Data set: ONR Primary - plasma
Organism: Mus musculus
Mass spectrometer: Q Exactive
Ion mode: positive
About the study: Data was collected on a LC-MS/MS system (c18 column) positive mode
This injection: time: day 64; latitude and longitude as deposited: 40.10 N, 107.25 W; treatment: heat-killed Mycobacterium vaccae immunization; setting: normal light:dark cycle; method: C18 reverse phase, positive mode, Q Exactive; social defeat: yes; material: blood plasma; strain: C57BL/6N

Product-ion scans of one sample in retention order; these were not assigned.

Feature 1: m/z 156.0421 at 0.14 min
53.059  3
72.937  64
73.938  5
74.097  16
74.938  5
90.948  22
113.964  77
114.965  16
115.964  21
116.051  4
130.062  8
131.974  34
132.975  4
156.042  100

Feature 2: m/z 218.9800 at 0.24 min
62.982  18
82.945  70
86.993  6
87.977  8
90.977  20
98.976  3
116.986  3
134.996  2
143.031  2
159.050  100
177.061  83
192.872  2
202.057  6
203.040  10

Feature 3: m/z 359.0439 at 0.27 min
62.982  9
132.003  10
134.019  5
138.053  5
146.019  4
199.990  18
204.024  13
255.032  9
257.048  8
269.048  54
287.058  16
301.038  12
315.053  5
359.044  100

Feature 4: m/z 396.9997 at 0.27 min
80.948  3
96.922  5
104.107  12
112.896  4
135.003  2
140.068  4
169.986  1
191.040  1
215.965  6
221.019  14
271.007  1
280.091  14
338.995  2
396.997  100

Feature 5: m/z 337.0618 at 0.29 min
132.003  19
138.053  7
146.019  6
160.034  4
175.045  10
178.009  5
203.077  17
204.024  28
217.056  7
221.087  6
233.051  6
247.066  7
279.056  17
337.061  100

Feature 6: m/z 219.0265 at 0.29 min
62.982  42
82.945  100
84.081  15
86.993  7
87.977  15
90.977  23
98.975  70
116.986  53
133.037  16
134.996  29
135.007  7
159.050  94
177.061  90
203.040  7

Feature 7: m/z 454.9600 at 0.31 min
80.948  38
96.922  9
100.924  4
102.925  4
225.054  5
287.055  15
328.745  4
331.045  27
381.023  6
396.990  100
397.993  5
418.982  64

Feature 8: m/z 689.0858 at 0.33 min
82.963  1
182.043  5
188.145  1
204.087  1
220.000  1
257.073  2
315.079  100
316.084  5
337.060  5
353.036  51
386.901  1
396.996  16
616.706  1

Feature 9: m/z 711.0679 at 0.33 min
62.992  6
132.003  8
203.076  17
204.024  15
315.079  11
337.061  100
353.036  59
375.017  43
376.013  8

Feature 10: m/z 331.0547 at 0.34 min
56.965  26
125.107  8
142.017  7
164.023  9
199.075  13
201.054  6
217.086  7
225.054  44
243.065  47
261.075  8
269.044  27
287.055  63
305.065  19
331.052  100

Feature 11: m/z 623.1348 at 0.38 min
56.965  3
199.075  4
201.054  2
217.085  2
225.055  16
243.065  21
261.075  5
269.044  10
287.055  43
288.057  2
305.065  15
331.044  100
332.048  6
349.055  5

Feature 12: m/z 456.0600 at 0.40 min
56.965  5
199.075  3
217.086  2
225.054  24
243.065  22
261.076  5
269.043  12
287.055  47
288.058  2
305.065  18
331.044  100
332.047  7
349.056  7
456.055  2

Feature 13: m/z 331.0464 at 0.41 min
56.965  36
125.107  10
142.018  9
164.023  11
181.065  9
199.075  22
217.086  9
225.055  64
243.065  66
261.075  14
269.044  37
287.054  100
305.065  31
331.049  90

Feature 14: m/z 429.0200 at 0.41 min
56.965  6
136.062  62
137.065  6
164.023  2
199.075  8
225.055  24
243.065  29
261.076  7
269.044  16
287.054  48
305.064  22
331.044  100
332.048  7
349.057  6

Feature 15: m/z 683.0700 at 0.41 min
60.038  4
71.948  6
104.858  6
268.174  6
315.080  100
316.084  13
390.983  38

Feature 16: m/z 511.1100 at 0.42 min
75.041  5
83.917  5
146.973  5
225.054  8
243.066  19
269.044  8
287.054  29
305.068  6
322.793  5
331.045  100

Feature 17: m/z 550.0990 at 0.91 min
82.981  3
100.992  3
146.059  13
188.070  100
189.074  5
205.097  33
302.019  6
369.771  4

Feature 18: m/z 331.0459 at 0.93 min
56.965  41
66.922  5
144.034  6
164.023  7
172.028  6
199.075  29
225.054  54
231.066  7
243.065  61
261.076  10
269.044  26
287.054  100
305.065  29
331.049  66

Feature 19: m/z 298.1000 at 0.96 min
61.011  12
68.069  2
75.026  3
84.081  2
97.028  4
136.062  100
145.032  5
163.042  3
298.096  11

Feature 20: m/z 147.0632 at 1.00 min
91.054  7
118.065  100
119.068  38
128.951  4
147.064  13

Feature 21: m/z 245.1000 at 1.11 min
61.981  5
114.066  12
129.855  8
142.839  8
181.783  6
245.099  100

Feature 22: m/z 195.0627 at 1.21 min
52.914  3
52.937  4
58.065  29
131.973  8
135.044  100
136.048  18
172.952  7
195.062  24

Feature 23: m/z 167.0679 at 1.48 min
69.103  4
81.065  4
84.960  60
102.970  17
105.963  6
120.081  100
120.981  5
121.084  9
142.850  4
142.967  7
149.039  4

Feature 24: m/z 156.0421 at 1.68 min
52.023  4
72.937  67
74.097  11
80.874  5
84.938  8
90.948  23
102.948  8
113.964  80
115.964  12
130.063  9
131.974  37
132.977  10
142.967  7
156.042  100

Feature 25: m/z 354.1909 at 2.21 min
190.122  100
208.132  9
243.270  7
295.114  11
354.191  96

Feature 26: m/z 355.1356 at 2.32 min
51.990  4
63.886  4
64.898  4
119.993  6
144.891  4
182.806  5
190.122  44
191.126  11
295.114  7
355.137  100

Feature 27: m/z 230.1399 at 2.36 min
53.929  4
58.940  6
84.960  12
93.883  5
100.140  5
106.968  6
145.160  6
148.087  11
182.018  6
192.910  24
210.921  10
230.140  100

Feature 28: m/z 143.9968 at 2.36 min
62.929  8
84.960  100
97.007  9
102.970  21
103.955  7
104.009  2
108.909  2
120.023  17
120.981  4
121.966  66
122.019  65

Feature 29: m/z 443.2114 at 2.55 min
73.020  6
212.142  7
282.102  29
324.112  7
340.173  35
383.179  63
407.114  8
443.211  100

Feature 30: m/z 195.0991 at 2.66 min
58.066  29
113.964  28
131.975  7
135.044  100
136.047  21

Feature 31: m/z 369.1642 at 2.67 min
170.092  4
184.774  4
204.138  25
274.333  5
309.130  100
332.936  4

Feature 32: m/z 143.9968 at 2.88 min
62.929  7
78.997  2
84.960  100
97.007  9
102.970  22
103.956  3
112.847  1
116.002  2
120.024  17
120.981  7
121.966  43
122.019  55
134.013  2

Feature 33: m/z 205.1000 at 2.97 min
56.908  6
64.896  6
84.960  7
113.964  27
130.064  7
143.147  7
144.081  11
146.060  65
163.032  10
164.041  100
188.071  91

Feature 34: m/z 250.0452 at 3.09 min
72.888  7
232.170  31
250.045  100

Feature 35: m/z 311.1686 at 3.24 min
73.908  3
83.022  5
115.864  3
208.131  17
251.136  100
311.172  85

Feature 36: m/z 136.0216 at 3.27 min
55.018  3
79.055  2
81.070  2
91.054  4
93.070  5
107.085  5
119.049  3
136.022  100

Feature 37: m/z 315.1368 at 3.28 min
100.855  7
128.030  7
155.182  7
170.027  100
176.157  8
194.117  9
226.089  64
271.169  8

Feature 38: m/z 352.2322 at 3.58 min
79.923  4
249.194  33
292.199  95
352.232  100

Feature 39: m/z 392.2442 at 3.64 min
122.997  5
146.135  5
147.933  6
246.185  29
327.164  6
356.439  6
392.242  100

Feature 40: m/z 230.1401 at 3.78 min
50.018  4
73.091  4
84.960  23
120.925  5
148.087  8
192.910  20
210.922  5
230.140  100

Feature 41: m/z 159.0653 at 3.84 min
52.921  3
114.128  100
117.959  6
131.974  6
132.065  3

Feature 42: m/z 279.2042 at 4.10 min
63.096  4
80.948  23
162.129  4
279.204  100

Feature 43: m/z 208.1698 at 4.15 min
68.949  2
84.960  20
102.970  3
126.963  3
143.997  6
149.060  11
185.047  3
208.169  100

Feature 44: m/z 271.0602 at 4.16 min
50.969  5
77.103  5
130.993  6
192.910  11
248.901  9
271.060  100

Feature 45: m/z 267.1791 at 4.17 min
83.022  16
116.126  2
175.035  2
207.147  21
209.808  3
267.179  100

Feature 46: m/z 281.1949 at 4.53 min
58.032  5
72.013  5
82.945  6
83.022  29
124.941  5
149.184  5
221.162  20
260.257  6
281.194  100

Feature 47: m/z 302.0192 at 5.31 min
70.065  15
72.938  7
112.099  100
124.123  6
138.079  6
157.006  7
181.890  6
193.940  7
213.178  7
243.006  9
256.882  13
302.021  8

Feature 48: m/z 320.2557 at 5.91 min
96.897  6
172.051  6
256.841  7
274.854  10
320.256  100

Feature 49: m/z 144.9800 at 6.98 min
62.929  19
103.955  13
121.966  100
122.970  2
144.982  3

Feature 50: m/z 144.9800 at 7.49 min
62.929  19
80.940  1
103.956  14
121.966  100
122.970  1
144.982  3

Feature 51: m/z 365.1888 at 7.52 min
70.958  2
72.937  7
90.948  2
279.104  16
281.119  29
283.134  16
297.114  9
299.130  27
301.146  100
302.148  10
319.156  83
320.159  6
324.163  5
337.164  4

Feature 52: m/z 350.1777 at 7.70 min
70.958  2
72.937  2
102.947  2
198.795  3
226.275  2
305.120  13
307.135  51
309.151  100
310.153  10
325.146  12
327.162  89
328.164  12

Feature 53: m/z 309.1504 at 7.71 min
70.958  11
72.078  6
72.937  11
81.070  7
90.948  8
165.036  7
179.087  8
199.149  7
255.067  8
305.119  30
307.135  100
309.151  84

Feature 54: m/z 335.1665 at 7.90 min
55.935  2
67.055  1
71.929  1
72.937  7
90.948  5
229.068  1
237.057  4
243.067  3
255.067  6
283.113  5
329.122  2
331.136  12
333.151  31
335.167  100

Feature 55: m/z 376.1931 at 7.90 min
72.937  2
90.947  1
237.057  2
255.067  2
283.113  2
331.134  4
333.151  16
334.151  2
335.166  100
336.170  13
351.162  3
353.179  3

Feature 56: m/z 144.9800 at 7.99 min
62.929  19
103.955  14
121.966  100
122.970  2
144.982  3

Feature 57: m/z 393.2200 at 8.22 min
114.905  4
138.075  4
237.197  4
307.136  9
309.151  22
311.166  18
313.245  4
323.290  4
327.164  6
329.177  100
330.179  5
347.189  49
348.192  6
369.031  5

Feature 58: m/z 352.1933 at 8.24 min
70.958  4
72.937  6
80.948  7
224.096  5
307.136  30
309.151  37
311.165  23
327.161  24
329.177  100
330.182  7
347.187  43

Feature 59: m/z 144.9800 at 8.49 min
62.929  20
80.939  1
103.956  14
121.966  100
122.970  1
144.982  3

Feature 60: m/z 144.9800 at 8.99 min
62.929  18
103.956  14
121.966  100
122.970  1
144.982  3

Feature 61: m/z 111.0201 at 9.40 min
70.029  100
70.065  60
83.061  87
87.004  84

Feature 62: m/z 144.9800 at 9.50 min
62.929  18
103.955  12
121.966  100
122.970  1
144.982  3

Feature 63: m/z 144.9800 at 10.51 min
62.929  21
93.906  1
103.956  12
120.965  2
121.966  100
122.964  2
128.860  1
137.052  1

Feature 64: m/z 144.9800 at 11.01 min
62.929  19
64.984  1
103.955  16
121.966  100
144.982  2

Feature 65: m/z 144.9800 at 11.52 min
62.929  18
103.956  12
121.966  100
144.982  3

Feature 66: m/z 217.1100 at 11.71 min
52.019  4
123.093  4
129.166  5
135.857  4
136.051  6
136.062  6
146.006  4
217.106  100

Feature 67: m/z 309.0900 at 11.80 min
121.966  5
138.993  4
186.993  4
204.020  4
210.009  5
227.035  16
228.019  11
229.015  11
245.045  1
251.035  4
268.061  100
269.065  7
309.088  13

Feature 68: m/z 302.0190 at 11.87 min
70.065  25
71.930  7
72.937  12
90.948  11
99.948  4
112.099  100
116.951  8
132.946  7
157.007  7
174.009  4
238.877  5
243.007  4
261.018  4
302.020  12
